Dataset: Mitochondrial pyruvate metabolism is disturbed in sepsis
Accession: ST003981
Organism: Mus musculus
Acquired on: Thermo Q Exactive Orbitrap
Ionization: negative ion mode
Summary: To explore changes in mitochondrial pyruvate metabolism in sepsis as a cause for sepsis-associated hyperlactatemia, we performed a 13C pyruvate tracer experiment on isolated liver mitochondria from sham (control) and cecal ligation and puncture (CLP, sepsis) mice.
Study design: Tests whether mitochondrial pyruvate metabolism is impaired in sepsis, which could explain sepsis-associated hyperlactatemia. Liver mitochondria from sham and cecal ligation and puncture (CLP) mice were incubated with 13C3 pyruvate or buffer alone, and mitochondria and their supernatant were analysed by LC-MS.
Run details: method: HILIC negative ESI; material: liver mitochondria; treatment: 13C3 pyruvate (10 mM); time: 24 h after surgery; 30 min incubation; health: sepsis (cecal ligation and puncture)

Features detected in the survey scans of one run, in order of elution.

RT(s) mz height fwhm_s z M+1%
885 113.061 1.1e6 57 - -
885 181.049 8.7e5 14 - -
889 147.030 1.4e6 5 - -
889 312.995 6.5e5 19 - -
889 269.065 6.1e5 21 - -
889 115.921 1.5e7 5 - -
889 181.041 1.2e6 8 - -
890 116.928 1.1e7 3 - -
890 170.991 5.1e5 41 - -
891 440.048 3.1e6 21 1 17
892 116.928 1.1e7 3 - -
892 180.041 8.3e6 23 - -
892 203.026 6.5e6 23 - -
892 118.041 6.3e6 22 - -
892 363.094 4.1e6 18 - -
892 145.050 3.9e6 57 - -
892 280.969 2.8e6 24 - -
892 147.030 1.5e6 6 - -
892 89.015 1.0e6 25 - -
892 293.021 7.2e5 18 - -
892 90.995 6.2e5 9 - -
892 263.047 4.9e5 22 - -
893 217.966 1.6e6 23 - -
893 71.014 7.4e5 130 - -
893 116.025 6.9e5 21 - -
893 163.034 6.1e6 23 - -
894 442.046 1.3e6 21 1 17
894 181.049 1.1e6 6 - -
895 385.077 7.0e5 15 - -
895 200.129 1.8e6 77 - -
896 224.056 1.8e6 34 1 11
896 181.041 1.2e6 13 - -
898 97.029 1.7e6 33 - -
898 181.049 8.4e5 10 - -
899 275.016 5.5e5 15 - -
899 176.909 5.0e5 84 - -
900 184.985 7.0e5 18 - -
901 155.071 1.4e7 28 1 8
903 175.097 1.1e7 22 1 9
903 111.081 8.4e6 46 1 8
903 293.149 5.2e5 21 - -
904 147.030 1.4e6 8 - -
905 333.110 7.5e5 22 - -
906 99.006 5.0e5 136 - -
907 116.928 1.4e7 13 - -
907 402.993 1.0e6 20 - -
907 145.087 1.0e7 35 - -
907 147.030 1.5e6 5 - -
907 205.035 1.4e6 27 1 9
907 164.092 8.5e5 20 - -
910 177.040 1.2e6 49 - -
911 113.022 1.0e6 137 - -
913 159.066 1.8e6 67 - -
914 116.928 1.5e7 5 - -
914 155.002 6.5e6 92 - -
914 185.009 9.6e5 20 - -
914 223.019 9.2e5 131 - -
914 240.160 8.3e5 57 - -
914 208.134 2.7e6 105 - -
915 300.180 9.5e5 61 - -
915 273.000 6.0e5 17 - -
915 90.019 1.4e7 4 - -
915 116.928 1.4e7 4 - -
916 127.001 1.4e6 144 - -
916 136.077 6.6e5 133 - -
918 115.040 5.9e6 24 - -
918 191.056 8.8e5 657 - -
918 116.928 1.5e7 4 - -
918 186.113 1.6e6 97 - -
918 147.030 1.6e6 11 - -
919 140.035 6.4e5 34 - -
921 302.159 5.9e5 68 - -
922 90.019 1.1e7 52 - -
922 130.944 9.8e6 66 - -
922 200.092 2.9e6 42 1 11
924 147.030 1.7e6 5 - -
924 243.134 7.4e5 21 - -
924 244.154 6.0e5 112 - -
925 116.928 1.3e7 3 - -
927 147.030 1.5e6 2 - -
927 146.090 8.6e5 39 - -
927 130.944 1.0e7 10 - -
927 143.035 7.7e6 12 - -
927 170.118 2.4e6 133 - -
927 127.076 1.8e6 117 1 8
928 228.123 2.2e6 35 - -
929 272.113 1.5e6 36 1 15
929 147.030 1.4e6 5 - -
930 280.157 1.6e6 14 - -
931 254.059 1.0e6 24 - -
933 185.081 7.6e5 179 - -
933 219.050 6.4e5 48 - -
933 147.030 1.4e6 5 - -
934 664.116 1.2e6 24 1 29
935 287.087 5.0e5 22 - -
937 280.157 1.7e6 20 - -
939 99.045 1.9e6 33 1 6
940 130.944 1.1e7 5 - -
940 143.035 8.5e6 20 1 6
941 147.030 1.2e6 8 - -
